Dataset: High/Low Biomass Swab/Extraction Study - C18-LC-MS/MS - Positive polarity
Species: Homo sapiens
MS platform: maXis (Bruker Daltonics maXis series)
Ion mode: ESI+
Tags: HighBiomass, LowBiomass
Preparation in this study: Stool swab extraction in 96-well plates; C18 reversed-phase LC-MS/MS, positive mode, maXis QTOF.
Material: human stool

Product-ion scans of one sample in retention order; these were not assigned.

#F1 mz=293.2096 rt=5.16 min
78.900 593
131.087 483
132.845 542
139.156 550
143.091 474
149.096 542
169.101 491
181.104 618
185.080 525
199.144 491
211.144 491
239.103 500
242.128 474
259.135 610
259.987 584
271.018 508
272.095 770
275.161 466
275.203 669
277.212 770
291.684 610
293.206 999

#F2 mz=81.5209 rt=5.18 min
79.017 999
79.519 699

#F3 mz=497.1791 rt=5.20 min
133.086 59
158.101 62
171.033 63
205.124 69
223.069 71
223.176 59
233.076 115
233.100 81
258.215 63
259.134 69
261.111 114
267.049 59
306.123 65
373.079 59
379.216 63
381.093 216
382.097 84
451.240 60
463.308 71
494.320 74
495.305 86
497.178 999

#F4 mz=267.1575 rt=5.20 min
89.060 122
106.072 112
149.130 106
163.115 130
167.105 142
170.103 151
172.095 112
183.103 122
186.118 142
190.093 126
201.936 126
209.121 118
233.107 112
235.075 124
236.092 116
242.119 116
248.118 126
251.108 108
251.206 151
263.094 142
263.139 114
267.159 999

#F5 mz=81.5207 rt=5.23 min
79.018 999

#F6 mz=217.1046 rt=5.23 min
100.989 146
111.115 168
126.046 160
148.074 179
151.067 146
158.086 157
163.146 157
164.082 195
169.057 168
176.096 146
178.104 200
185.100 222
193.090 233
194.105 303
195.043 168
196.085 154
199.092 144
199.179 173
203.059 146
204.063 154
215.080 168
217.105 999

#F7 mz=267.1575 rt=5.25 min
85.102 107
99.086 81
101.061 75
110.072 74
124.079 86
130.078 86
135.045 82
149.055 71
177.055 92
181.069 85
186.115 116
191.084 78
205.144 104
214.096 90
236.130 93
249.145 164
250.186 75
256.098 90
257.244 85
259.158 82
263.078 74
267.157 999

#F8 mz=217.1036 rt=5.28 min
105.035 225
108.029 216
117.091 165
124.050 192
136.928 168
138.047 180
148.975 235
149.062 198
155.056 168
158.084 530
177.097 171
185.101 195
186.112 189
194.105 338
195.110 582
197.930 183
198.977 225
203.113 335
204.128 210
205.115 207
212.151 216
217.104 999

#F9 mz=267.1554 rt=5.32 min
98.982 83
107.080 137
109.064 91
135.080 165
151.116 76
156.043 90
165.120 78
169.051 81
175.044 104
181.052 90
181.136 80
186.111 104
189.127 76
209.085 83
219.078 97
236.088 83
245.096 88
254.119 88
256.133 94
258.128 83
260.132 77
267.156 999

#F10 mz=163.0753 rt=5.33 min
85.031 618
88.080 999
105.035 605
106.041 999
110.975 736
119.000 237
123.053 776
128.981 539
139.983 500
143.063 605
143.999 697
144.104 723
147.088 579
148.037 644
149.974 592
155.971 500
163.072 946

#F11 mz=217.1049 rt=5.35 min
101.043 165
107.023 196
115.962 155
127.048 211
134.031 187
135.050 148
139.011 155
141.058 228
163.103 150
171.100 167
176.082 201
177.102 260
185.105 160
193.024 175
194.105 177
195.059 162
195.116 281
203.110 153
203.133 204
204.117 318
206.116 165
217.105 999

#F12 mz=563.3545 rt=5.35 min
83.050 153
111.084 149
167.106 149
195.095 125
248.130 151
256.142 153
276.052 123
278.101 123
321.146 139
324.148 125
335.141 129
335.220 334
337.119 175
369.193 222
375.230 197
413.175 167
442.489 149
447.268 139
527.197 127
561.344 656
561.432 127
563.353 999

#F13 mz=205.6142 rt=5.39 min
101.061 495
120.005 681
128.070 424
130.092 557
142.078 521
148.093 398
154.105 610
168.107 424
171.056 530
172.988 398
181.048 416
183.073 416
186.104 637
187.071 866
190.101 504
194.106 999
195.112 734
199.000 407
202.103 530
203.118 813
204.035 513
204.056 681

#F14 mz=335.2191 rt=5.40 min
108.087 30
133.084 32
143.077 30
149.055 27
151.064 36
176.077 27
185.102 43
195.098 33
215.027 30
218.214 37
235.111 35
247.132 37
255.122 34
259.168 28
259.200 34
276.171 29
279.100 43
284.084 29
298.247 41
317.202 29
317.223 32
335.219 999

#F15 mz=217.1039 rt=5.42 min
121.105 291
123.036 183
141.067 183
152.056 305
157.071 196
158.080 193
164.066 183
168.097 196
173.077 186
173.116 257
185.100 674
185.129 237
186.109 454
191.023 196
192.044 230
194.108 806
195.119 288
197.052 311
206.119 257
207.076 207
207.128 186
217.105 999

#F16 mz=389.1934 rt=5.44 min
89.058 94
107.086 112
152.043 100
168.079 125
179.987 95
181.053 97
189.088 92
190.897 117
195.109 94
196.088 97
197.189 94
223.131 99
233.076 144
264.094 105
289.133 99
341.117 169
348.220 90
351.195 104
359.158 112
369.190 156
370.258 90
389.192 999

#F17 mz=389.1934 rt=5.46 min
101.059 277
109.102 277
111.081 268
150.135 259
171.126 254
193.123 250
219.073 250
220.121 245
227.195 268
305.122 259
316.061 263
323.370 340
324.121 277
339.651 281
341.139 277
364.151 245
369.190 331
372.204 286
379.698 245
380.198 259
387.265 245
389.192 999

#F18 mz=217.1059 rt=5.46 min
89.064 182
93.071 197
97.023 174
129.057 185
130.042 188
144.054 188
152.060 293
159.115 191
160.110 200
161.065 194
165.092 185
167.088 407
170.098 194
175.084 320
176.086 188
177.101 230
185.101 338
186.109 314
190.085 191
194.105 275
204.119 180
217.106 999

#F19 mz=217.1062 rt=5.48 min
85.064 169
95.088 155
97.995 177
105.035 297
117.918 158
143.053 177
158.085 207
164.071 193
173.082 188
185.053 182
185.102 346
193.104 174
194.089 166
194.108 310
195.046 449
196.122 185
197.008 471
197.086 174
201.086 163
207.059 169
213.079 185
217.106 999

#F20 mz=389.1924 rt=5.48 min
99.079 134
108.022 139
193.084 141
205.041 191
221.125 126
229.069 129
249.052 144
251.108 136
255.119 124
267.091 124
276.131 134
292.149 144
314.190 174
324.128 129
366.183 218
368.050 146
369.193 248
369.272 124
373.271 129
385.083 216
387.184 203
389.194 999

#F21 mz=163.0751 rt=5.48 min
97.995 374
100.024 361
105.034 857
106.877 180
117.000 348
121.979 258
133.105 135
135.011 277
145.017 284
145.127 251
163.073 999

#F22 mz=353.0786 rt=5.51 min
103.055 352
103.080 301
104.075 365
105.029 307
139.112 301
147.115 340
149.135 359
163.113 340
167.106 340
179.100 340
181.117 371
182.162 359
183.009 403
191.139 352
193.145 423
198.084 371
252.161 301
254.104 340
293.139 493
336.211 307
350.293 416
353.078 999

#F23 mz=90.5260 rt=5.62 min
77.882 96
79.017 999
88.025 643

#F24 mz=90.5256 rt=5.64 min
79.404 121
79.515 356
88.022 999
90.526 172

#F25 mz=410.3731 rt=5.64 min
99.094 127
125.097 142
137.098 97
139.147 90
140.110 120
155.106 92
163.146 93
164.148 109
165.107 103
168.042 115
179.143 107
179.179 110
235.059 93
248.080 103
303.177 95
331.301 93
368.367 98
373.279 107
376.317 244
377.284 136
391.248 95
410.374 999

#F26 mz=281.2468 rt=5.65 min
97.101 880
105.033 999
121.102 762
133.101 736
134.067 605
135.115 605
138.103 644
139.149 592
140.150 776
143.108 710
146.987 670
151.111 973
161.136 762
163.110 670
189.107 697
199.165 644
235.169 683
247.191 986
252.193 802
262.156 683
265.176 605
265.254 894

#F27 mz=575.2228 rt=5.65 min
121.096 92
127.111 86
155.984 95
181.120 89
191.106 87
261.110 558
262.113 133
337.105 999
338.110 315
339.109 87
339.138 93
365.225 89
400.126 90
409.052 96
413.734 92
417.175 93
419.212 95
419.293 89
422.188 90
524.348 138
555.313 101
573.345 117

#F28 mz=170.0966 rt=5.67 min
93.059 238
97.103 238
105.024 202
125.097 280
128.002 188
152.041 229
153.035 142
153.067 142
155.076 247
170.096 999

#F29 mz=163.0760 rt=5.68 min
105.032 680
106.035 298
112.967 248
114.096 269
116.987 198
137.007 234
139.976 326
143.999 241
154.984 262
163.074 999

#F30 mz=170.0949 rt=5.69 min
85.106 38
92.049 168
107.971 150
123.115 159
128.038 156
149.006 47
151.154 186
152.080 130
152.875 74
152.937 62
153.129 174
170.097 999

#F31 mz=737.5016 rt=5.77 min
125.097 101
175.115 115
177.118 98
179.068 120
191.073 133
221.123 122
229.186 120
295.018 96
326.276 125
368.184 101
472.111 105
501.275 98
530.279 108
533.153 117
653.035 106
663.892 112
703.933 103
719.399 112
734.318 270
734.444 110
734.476 166
737.503 999

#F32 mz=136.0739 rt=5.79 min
124.048 190
136.073 999

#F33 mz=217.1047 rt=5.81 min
105.031 271
108.033 325
108.047 104
123.095 212
141.067 217
144.073 230
158.079 276
178.114 108
178.999 226
182.079 77
186.041 244
187.030 298
191.153 294
193.101 172
196.117 280
197.012 235
201.112 95
203.022 185
205.127 217
207.128 285
209.121 163
217.104 999

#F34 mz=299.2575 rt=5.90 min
95.082 416
111.115 858
121.098 504
125.130 504
135.117 999
143.108 407
155.145 521
156.003 451
171.097 513
184.075 495
185.080 398
193.051 398
197.011 477
210.022 521
223.247 424
235.248 486
253.185 389
257.244 416
263.229 433
283.182 398
283.227 477
289.163 575

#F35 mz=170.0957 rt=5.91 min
87.043 363
93.061 156
115.998 229
123.082 273
129.933 273
144.082 340
150.971 419
151.057 335
170.095 999

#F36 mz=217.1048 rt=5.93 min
101.095 94
105.035 242
109.025 78
112.990 110
113.962 94
133.966 137
145.053 162
151.962 132
158.081 232
173.100 57
181.112 116
186.115 62
189.121 97
194.942 102
195.053 140
197.014 154
198.117 62
200.796 127
201.126 92
202.128 118
207.067 124
217.105 999

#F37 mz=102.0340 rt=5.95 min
79.017 999
85.028 154
88.023 489
96.917 169
97.030 180
97.077 73
100.034 294
100.094 140

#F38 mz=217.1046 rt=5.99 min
105.035 255
106.044 321
136.047 202
136.068 211
147.076 295
147.991 185
159.085 163
161.987 216
181.050 176
182.861 150
183.103 383
186.106 255
194.019 264
195.026 66
196.868 150
197.047 189
198.109 172
217.102 999

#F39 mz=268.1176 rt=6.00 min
85.099 577
93.080 588
95.082 577
97.105 566
98.979 577
101.067 710
105.067 599
112.111 533
115.135 699
133.086 732
172.096 999
186.114 666
187.114 633
195.126 666
215.042 577
247.079 666
249.183 588
251.121 644
251.158 744
251.197 644
252.231 577
268.115 954

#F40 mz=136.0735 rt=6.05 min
118.063 218
136.073 999

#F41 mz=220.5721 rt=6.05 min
83.084 203
105.036 999
107.037 194
125.959 194
128.963 230
136.066 176
141.053 199
151.069 262
160.203 77
160.993 610
161.115 86
161.999 230
164.082 267
179.000 850
197.010 497
202.083 54
203.084 163
209.068 457
209.153 63
212.232 54
215.018 235
218.067 484

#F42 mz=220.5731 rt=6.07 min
105.032 999
106.031 231
145.105 216
150.988 152
157.078 342
158.079 358
160.988 500
161.035 247
164.989 305
165.056 284
171.032 205
172.084 358
179.000 458
180.014 221
185.102 331
188.133 242
191.012 231
197.016 321
200.055 421
209.066 463
210.071 368
213.203 368

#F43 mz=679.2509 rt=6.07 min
153.126 76
159.078 86
173.138 87
206.056 90
265.116 79
334.206 89
335.191 76
337.106 999
337.154 79
338.110 159
339.108 75
353.149 77
365.136 359
366.140 205
366.697 77
474.260 79
505.182 96
563.353 113
632.710 82
671.901 76
675.422 124
675.488 103

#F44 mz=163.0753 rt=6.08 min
84.960 163
105.034 761
114.087 101
121.973 136
133.063 194
139.981 290
144.061 207
151.071 321
163.078 999

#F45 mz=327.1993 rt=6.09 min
91.052 412
117.086 370
119.085 468
133.082 391
139.072 307
156.137 398
170.147 315
179.071 391
185.020 405
198.814 398
229.165 329
237.103 356
243.107 503
251.076 349
259.030 461
285.278 349
303.052 384
303.135 363
308.238 343
312.160 349
325.213 356
327.198 999

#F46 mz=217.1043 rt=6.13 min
97.989 193
103.907 208
120.074 170
133.930 227
140.853 174
153.087 148
157.023 193
159.053 174
167.036 140
169.986 159
171.090 155
173.792 49
174.994 197
177.097 238
181.120 140
182.111 197
184.035 212
187.090 159
200.095 140
217.106 999

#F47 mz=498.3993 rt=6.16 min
111.082 250
199.123 226
243.117 246
243.242 300
244.237 269
245.154 234
261.121 222
262.114 312
265.158 230
267.161 230
292.231 265
318.178 234
327.199 328
372.768 238
400.230 246
440.225 222
451.218 300
475.140 281
481.374 293
493.966 273
495.811 238
498.402 999

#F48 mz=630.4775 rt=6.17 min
85.099 479
89.059 937
129.078 465
133.092 798
157.081 437
163.072 375
177.097 402
210.117 451
219.184 458
221.143 375
243.021 451
290.172 381
294.690 444
337.103 548
356.126 395
365.141 652
416.209 375
449.160 381
495.182 389
573.169 527
610.445 590
630.486 999

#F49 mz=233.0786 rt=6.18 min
75.935 157
105.033 569
106.035 135
110.878 117
120.934 125
149.101 190
158.081 132
160.988 350
164.979 130
172.094 609
174.070 140
177.089 135
179.001 215
190.963 185
209.065 529
210.074 127
210.129 142
215.019 215
218.071 167
221.077 187
228.834 147
233.081 999

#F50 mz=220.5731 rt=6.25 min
95.988 102
97.105 139
105.033 775
106.039 82
148.040 96
157.053 137
160.991 215
163.072 102
178.998 224
196.119 122
196.977 139
197.009 187
198.005 109
200.064 150
200.123 100
203.033 100
208.883 89
209.065 999
210.031 122
215.018 119
217.097 85
218.069 287

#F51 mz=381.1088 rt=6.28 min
89.062 893
112.121 599
155.106 529
171.079 670
177.107 529
212.215 635
226.916 599
232.118 611
249.928 517
251.155 599
291.110 787
295.079 623
295.199 611
323.220 576
328.052 729
337.193 635
341.212 529
355.211 623
358.072 823
363.310 928
378.753 764
381.103 999

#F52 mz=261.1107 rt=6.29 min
81.069 58
89.060 68
89.921 85
105.067 60
139.109 63
143.110 71
165.166 60
181.050 74
184.097 61
184.945 70
203.079 68
207.139 58
209.158 70
221.137 84
226.030 60
226.060 58
227.162 60
244.167 80
245.232 64
258.045 70
259.107 74
261.112 999

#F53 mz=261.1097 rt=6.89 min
121.098 492
177.950 784
179.015 860
186.109 568
200.081 230
201.103 738
202.052 722
205.058 476
205.865 999
209.150 568
214.046 738
216.915 568
220.127 860
225.161 876
228.936 645
230.156 661
243.942 599
246.998 369
256.018 384
258.745 676

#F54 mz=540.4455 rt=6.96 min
131.066 119
133.085 368
142.167 111
177.113 330
241.226 192
261.130 117
279.086 113
327.205 362
328.188 117
349.349 119
377.346 148
380.078 127
395.487 117
497.259 136
498.490 115
507.504 127
510.002 123
520.014 123
523.420 868
524.417 231
538.828 127
540.447 999

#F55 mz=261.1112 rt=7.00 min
81.035 90
175.021 90
184.095 118
193.236 8
209.144 51
209.181 72
220.033 18
220.065 92
225.141 72
227.177 61
235.090 75
237.137 25
238.943 31
243.014 85
245.213 48
249.108 92
259.145 121
261.114 999

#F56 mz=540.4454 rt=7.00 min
133.088 455
149.135 130
177.109 293
202.108 125
261.008 142
283.170 117
302.084 115
314.116 130
326.206 130
328.208 172
337.099 117
374.132 123
424.483 121
440.250 117
457.295 119
498.491 149
510.005 125
516.501 111
523.418 706
524.423 259
524.493 123
540.447 999

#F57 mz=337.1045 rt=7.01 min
114.090 64
137.133 52
190.057 75
199.143 72
209.043 54
211.084 55
214.090 70
223.093 57
245.136 49
266.247 64
268.865 59
279.079 59
280.113 55
293.309 83
301.193 84
306.234 68
313.067 54
313.204 63
333.254 57
335.203 72
335.308 84
337.105 999

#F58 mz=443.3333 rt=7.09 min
101.059 44
177.049 46
179.071 38
180.070 42
181.050 41
210.061 42
221.134 35
225.109 41
254.096 42
262.099 37
297.180 34
315.088 42
323.216 43
343.165 39
344.202 46
389.172 100
390.175 35
424.270 36
425.342 45
434.811 34
437.767 39
443.335 999

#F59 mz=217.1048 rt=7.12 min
92.898 161
122.034 205
130.080 164
147.981 67
157.073 191
172.098 218
183.100 201
189.140 188
191.125 191
199.072 111
217.105 999

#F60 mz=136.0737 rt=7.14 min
117.959 220
130.991 226
136.074 999

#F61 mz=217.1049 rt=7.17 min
87.041 138
101.057 138
102.969 160
135.066 111
140.996 123
158.083 80
159.083 143
163.097 123
174.104 77
176.964 68
192.999 126
199.019 97
217.104 999

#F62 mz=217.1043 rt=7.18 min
84.015 196
116.005 164
138.140 47
156.891 91
158.066 240
172.087 153
193.115 134
215.176 185
217.105 999

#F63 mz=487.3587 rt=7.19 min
95.084 119
101.060 134
102.065 105
137.130 113
172.103 134
215.144 138
261.109 171
276.125 148
281.126 105
305.243 113
311.300 128
313.081 107
335.199 134
373.236 113
379.361 117
397.114 126
453.789 117
469.337 113
485.109 126
485.295 146
485.337 196
487.360 999
